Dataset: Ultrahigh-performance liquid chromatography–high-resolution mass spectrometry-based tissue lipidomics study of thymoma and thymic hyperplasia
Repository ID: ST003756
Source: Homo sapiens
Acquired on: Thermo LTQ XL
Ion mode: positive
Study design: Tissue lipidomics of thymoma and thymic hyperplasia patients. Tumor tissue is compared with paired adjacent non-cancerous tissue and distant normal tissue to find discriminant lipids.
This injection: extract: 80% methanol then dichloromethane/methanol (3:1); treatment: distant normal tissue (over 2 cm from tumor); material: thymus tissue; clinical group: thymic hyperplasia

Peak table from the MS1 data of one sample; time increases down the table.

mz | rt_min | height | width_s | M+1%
813.681 | 13.26 | 1.2e4 | 20 | 48
250.956 | 13.28 | 4.9e4 | 138 | -
733.614 | 13.28 | 1.3e4 | 17 | 23
104.106 | 13.30 | 2.0e4 | 131 | -
704.579 | 13.30 | 6.1e3 | 21 | 56
167.154 | 13.30 | 4.6e3 | 13 | -
110.059 | 13.32 | 9.7e3 | 135 | -
732.612 | 13.34 | 3.7e4 | 16 | -
184.180 | 13.34 | 2.0e4 | 129 | -
831.691 | 13.34 | 1.3e4 | 26 | 47
123.091 | 13.34 | 3.8e3 | 59 | -
141.113 | 13.36 | 1.2e4 | 69 | -
272.937 | 13.36 | 3.8e3 | 92 | -
185.164 | 13.38 | 1.1e4 | 128 | -
157.133 | 13.40 | 1.4e4 | 112 | -
706.595 | 13.40 | 4.4e3 | 56 | -
116.106 | 13.42 | 2.1e4 | 138 | -
786.250 | 13.42 | 1.1e4 | 19 | 56
324.216 | 13.44 | 3.6e4 | 124 | -
117.138 | 13.44 | 2.5e4 | 136 | 5
776.613 | 13.44 | 4.4e3 | 22 | 53
130.158 | 13.46 | 1.9e4 | 136 | -
103.122 | 13.46 | 7.5e3 | 69 | -
172.133 | 13.48 | 6.3e3 | 60 | -
240.180 | 13.48 | 6.0e3 | 127 | -
111.091 | 13.55 | 6.5e4 | 9 | -
802.628 | 13.57 | 1.3e4 | 28 | 45
384.934 | 13.57 | 8.6e3 | 131 | -
805.676 | 13.57 | 6.4e3 | 25 | -
196.154 | 13.57 | 5.9e3 | 79 | -
139.122 | 13.67 | 3.4e4 | 135 | -
114.065 | 13.69 | 8.7e3 | 116 | -
151.096 | 13.71 | 6.0e3 | 87 | -
118.122 | 13.75 | 4.6e3 | 87 | -
182.165 | 13.77 | 8.6e3 | 83 | -
614.570 | 13.80 | 1.4e4 | 14 | 39
869.628 | 13.80 | 4.4e3 | 16 | -
829.676 | 13.80 | 3.8e3 | 21 | 56
850.665 | 13.82 | 6.7e3 | 19 | -
531.348 | 13.82 | 5.7e3 | 129 | -
